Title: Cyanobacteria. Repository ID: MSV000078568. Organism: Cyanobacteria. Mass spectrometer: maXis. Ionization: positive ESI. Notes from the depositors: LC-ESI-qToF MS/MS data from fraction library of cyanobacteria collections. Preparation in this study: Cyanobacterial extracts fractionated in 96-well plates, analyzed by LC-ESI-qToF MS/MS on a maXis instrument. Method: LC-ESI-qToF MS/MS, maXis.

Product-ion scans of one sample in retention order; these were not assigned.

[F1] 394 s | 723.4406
[{289.1100, 14.8} {297.1206, 13.0} {351.2711, 13.4} {378.1708, 20.7} {399.2351, 16.1} {399.7219, 12.2} {401.2433, 13.6} {410.3241, 12.2} {504.3188, 100.0} {504.8184, 60.0} {505.3156, 39.0} {505.8122, 17.3} {507.7674, 12.6} {508.2750, 18.9}]

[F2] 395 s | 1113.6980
[{410.3151, 7.5} {438.3116, 4.9} {457.2847, 96.7} {457.7878, 53.9} {458.2869, 25.0} {675.9368, 100.0} {676.4395, 95.3} {676.9406, 40.0} {677.4413, 17.1} {677.9396, 5.9} {894.5880, 31.8} {895.0908, 52.1} {895.5928, 32.6} {896.0942, 9.5}]

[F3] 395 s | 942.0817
[{374.2296, 4.9} {410.3142, 8.0} {438.3130, 12.0} {487.3117, 5.0} {501.2281, 4.9} {504.3168, 100.0} {504.8186, 73.1} {505.3224, 11.9} {505.8178, 10.5} {506.7607, 7.9} {722.9672, 29.1} {723.4721, 26.9} {723.9731, 13.9} {724.4681, 9.8}]

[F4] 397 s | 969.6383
[{164.1070, 15.4} {202.0613, 7.5} {374.2688, 19.2} {402.2637, 34.0} {403.2678, 8.1} {410.3165, 100.0} {411.3190, 27.0} {424.2237, 22.8} {438.3113, 90.7} {439.3141, 24.5} {460.2927, 12.5} {461.2969, 6.9} {515.3462, 9.8} {537.2729, 11.7}]

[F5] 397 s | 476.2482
[{160.1419, 14.9} {215.1526, 14.9} {244.1238, 14.5} {299.2015, 14.2} {319.2122, 15.8} {332.2460, 14.5} {339.6836, 16.5} {351.2691, 20.5} {434.2576, 33.3} {448.2820, 15.8} {457.2846, 100.0} {457.7849, 33.3} {458.8010, 14.5} {473.3670, 14.9}]

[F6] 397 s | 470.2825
[{193.1329, 10.7} {217.1328, 7.7} {329.2584, 100.0} {330.2618, 23.6} {341.2566, 18.6} {357.2519, 8.0} {383.2680, 7.5} {408.3010, 19.7} {426.3087, 10.7} {436.2937, 15.1} {437.2947, 9.6} {440.3246, 7.9} {442.3028, 19.4} {443.3087, 12.2}]

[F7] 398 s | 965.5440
[{374.2683, 7.7} {393.2870, 5.9} {402.2628, 30.2} {410.3171, 56.2} {411.3185, 16.9} {438.3098, 41.2} {439.3176, 6.5} {460.2934, 100.0} {461.2977, 33.2} {462.2962, 6.0} {515.3459, 5.8} {526.3259, 8.1} {528.2801, 10.3} {528.3306, 6.3}]

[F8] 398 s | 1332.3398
[{457.2849, 22.8} {457.7865, 17.6} {460.2923, 100.0} {461.2971, 26.0} {675.9351, 78.2} {676.4391, 56.7} {676.9391, 32.7} {677.4368, 11.3} {894.5842, 22.7} {895.0890, 29.2} {895.5923, 17.8} {896.5964, 8.8} {897.5942, 30.3} {898.5892, 15.0}]

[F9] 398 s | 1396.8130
[{410.3073, 5.9} {460.2917, 29.5} {461.2943, 6.4} {476.2608, 4.2} {477.2568, 6.0} {522.2639, 100.0} {523.2635, 39.3} {524.2653, 15.5} {528.2749, 5.1} {695.4218, 4.2} {959.5641, 30.2} {960.5703, 21.4} {961.5640, 12.5} {965.5864, 6.9}]

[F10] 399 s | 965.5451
[{374.2711, 5.1} {402.2621, 8.4} {410.3140, 20.5} {421.2860, 5.0} {438.3081, 18.6} {439.3138, 6.8} {460.2924, 100.0} {461.2951, 32.6} {462.3056, 5.2} {526.2573, 5.8} {526.3218, 15.6} {528.2795, 18.6} {529.2814, 5.6} {531.3062, 5.0}]

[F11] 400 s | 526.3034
[{185.0768, 10.4} {206.1192, 11.0} {211.1293, 13.2} {252.0284, 10.0} {275.1967, 11.7} {345.2035, 10.0} {456.3016, 17.4} {457.7855, 12.3} {460.2907, 100.0} {460.3661, 11.9} {461.2954, 56.3} {498.3155, 15.7} {522.2614, 10.8} {523.2590, 21.4}]

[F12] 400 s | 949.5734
[{344.1940, 100.0} {345.1969, 17.6} {421.2790, 11.2} {422.2834, 5.2} {460.2899, 6.0} {512.3085, 56.8} {513.3098, 17.0} {554.3542, 58.6} {555.3596, 18.3}]

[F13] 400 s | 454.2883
[{290.1877, 17.5} {300.1697, 8.0} {318.1817, 11.8} {349.2637, 11.5} {353.2599, 7.0} {365.2591, 10.6} {367.2754, 11.0} {408.3013, 100.0} {409.3027, 25.0} {410.3109, 5.7} {426.3135, 59.6} {427.3147, 16.6} {436.2963, 74.9} {437.2979, 20.8}]

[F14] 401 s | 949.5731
[{344.1951, 100.0} {345.1971, 23.3} {421.2806, 9.8} {460.2905, 10.5} {461.2949, 5.6} {512.3087, 49.9} {513.3132, 24.0} {514.3150, 4.7} {554.3542, 44.1} {555.3582, 11.6}]

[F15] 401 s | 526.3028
[{108.1477, 8.6} {222.1127, 8.6} {223.1292, 8.4} {236.1399, 8.3} {244.8738, 9.9} {360.1720, 14.5} {361.1654, 12.3} {418.4901, 8.8} {455.2486, 11.3} {457.2839, 9.1} {460.2927, 100.0} {461.2961, 34.0} {462.3138, 12.6} {523.2659, 15.5}]

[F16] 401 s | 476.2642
[{164.1049, 69.7} {211.0371, 51.5} {230.1537, 63.6} {309.2047, 51.5} {328.2029, 62.6} {354.0865, 54.6} {393.2032, 61.6} {410.3067, 68.7} {427.3127, 79.8} {428.3131, 100.0} {449.2826, 51.5} {449.8930, 58.6} {457.7809, 52.5} {473.7812, 54.6}]

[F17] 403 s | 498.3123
[{227.1190, 31.6} {228.1273, 13.9} {229.1348, 27.6} {365.2587, 100.0} {366.2615, 64.9} {367.2652, 11.9} {408.3030, 16.0} {411.2955, 18.5} {424.2952, 16.5} {436.2979, 18.2} {452.2888, 33.2} {457.2789, 16.3} {480.3233, 44.9} {481.3221, 25.9}]

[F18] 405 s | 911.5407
[{407.3134, 10.6} {421.2959, 13.8} {422.2859, 10.4} {460.2950, 99.3} {461.2893, 13.5} {474.2723, 100.0} {475.2773, 24.8} {476.1650, 11.3} {476.2650, 43.9} {477.2691, 31.9} {491.2627, 10.9} {512.3038, 27.3} {513.3126, 12.0} {635.8552, 10.9}]

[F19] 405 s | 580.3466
[{224.1314, 35.7} {247.1777, 38.2} {290.2067, 33.8} {323.1966, 33.1} {344.1918, 100.0} {345.1996, 33.8} {358.1992, 34.4} {389.1848, 36.3} {402.3012, 34.4} {458.2517, 35.0} {484.1692, 34.4} {504.2182, 39.5} {577.2408, 45.9} {578.8463, 37.0}]

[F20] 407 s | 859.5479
[{161.0989, 10.4} {241.1914, 10.4} {288.9164, 10.6} {323.1501, 10.8} {405.3397, 11.0} {421.2841, 100.0} {422.2865, 31.0} {423.2877, 14.5} {424.8983, 16.1} {426.2971, 13.8} {427.2912, 11.3} {676.4177, 10.4} {813.5873, 12.2} {832.5988, 14.5}]

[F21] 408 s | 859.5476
[{220.9372, 10.6} {223.1346, 11.8} {410.3196, 10.1} {421.2818, 100.0} {422.2869, 30.0} {423.2888, 10.6} {423.3332, 13.1} {460.2888, 24.1} {625.4357, 9.9} {704.9421, 10.6} {784.6766, 11.0} {813.5922, 13.3} {814.5588, 12.7} {831.6061, 10.3}]

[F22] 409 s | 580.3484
[{96.1217, 12.3} {222.1219, 23.9} {223.1265, 36.2} {224.1285, 15.5} {277.1753, 15.9} {344.1952, 100.0} {345.1997, 17.9} {403.1912, 10.7} {416.3032, 11.9} {457.8132, 11.7} {476.2641, 10.9} {522.2658, 26.5} {541.1805, 10.9} {577.2440, 24.9}]

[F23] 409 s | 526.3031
[{143.0339, 12.9} {157.0968, 12.0} {160.0540, 13.7} {164.0823, 12.7} {374.1356, 13.5} {380.1970, 15.3} {448.2708, 12.9} {460.2921, 100.0} {461.3007, 47.9} {493.2439, 13.5} {523.2606, 22.4} {523.3546, 16.3} {524.2805, 16.7} {524.3154, 12.7}]

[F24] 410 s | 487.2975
[{150.0585, 39.5} {164.1064, 100.0} {194.1251, 37.6} {239.0551, 33.8} {330.2667, 33.8} {346.2379, 34.4} {360.2170, 54.8} {374.2294, 40.1} {418.2383, 38.2} {425.2719, 58.0} {457.2824, 61.1} {457.7834, 43.3} {485.2867, 61.8} {485.3372, 44.6}]

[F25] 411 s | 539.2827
[{156.0198, 51.0} {158.0180, 33.8} {170.0362, 15.7} {202.0663, 19.8} {248.0923, 11.7} {269.0704, 100.0} {270.0704, 22.3} {271.0671, 32.2} {362.1903, 14.0} {365.2590, 27.2} {394.2156, 15.7} {424.2311, 17.2} {461.2997, 11.3} {507.2603, 12.9}]

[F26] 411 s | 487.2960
[{164.1069, 100.0} {174.1171, 31.9} {187.0835, 34.5} {198.1133, 27.8} {202.0826, 30.4} {325.2680, 31.4} {360.2181, 50.2} {370.2273, 27.2} {449.2945, 31.9} {454.2646, 51.9} {456.3225, 32.5} {457.2898, 26.7} {484.3120, 61.8} {485.3268, 43.5}]

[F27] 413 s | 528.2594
[{148.0444, 10.5} {164.1107, 36.7} {223.1290, 12.2} {244.1771, 9.4} {380.1999, 9.9} {402.2635, 22.8} {457.7837, 11.4} {460.2924, 100.0} {461.2983, 51.0} {462.2899, 11.2} {486.7655, 9.5} {515.3472, 10.5} {526.2741, 13.1} {526.3266, 97.5}]

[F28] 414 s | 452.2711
[{253.1316, 15.9} {295.2155, 18.4} {316.1714, 15.8} {349.2607, 19.8} {365.2606, 23.3} {365.2881, 19.8} {367.2722, 14.0} {408.2982, 29.7} {409.3065, 20.3} {424.3316, 100.0} {425.3319, 43.7} {426.3094, 17.4} {427.3142, 16.9} {436.2943, 37.0}]

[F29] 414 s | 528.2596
[{130.0612, 6.9} {162.0975, 7.9} {164.1070, 17.5} {223.1292, 6.4} {402.2566, 30.2} {411.2870, 9.3} {439.3154, 6.6} {460.2932, 100.0} {461.2993, 46.2} {462.2955, 6.5} {482.2668, 9.3} {494.4975, 7.1} {515.3397, 9.4} {526.3271, 66.4}]

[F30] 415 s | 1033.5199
[{249.0934, 5.2} {410.3176, 7.3} {460.2936, 100.0} {461.2948, 32.5} {505.2159, 6.7} {554.3494, 15.9} {560.2368, 8.3} {561.2496, 9.5} {566.3040, 5.3} {593.3791, 8.9} {596.2642, 6.2} {597.2552, 7.1} {897.5952, 5.5} {1029.4360, 7.4}]
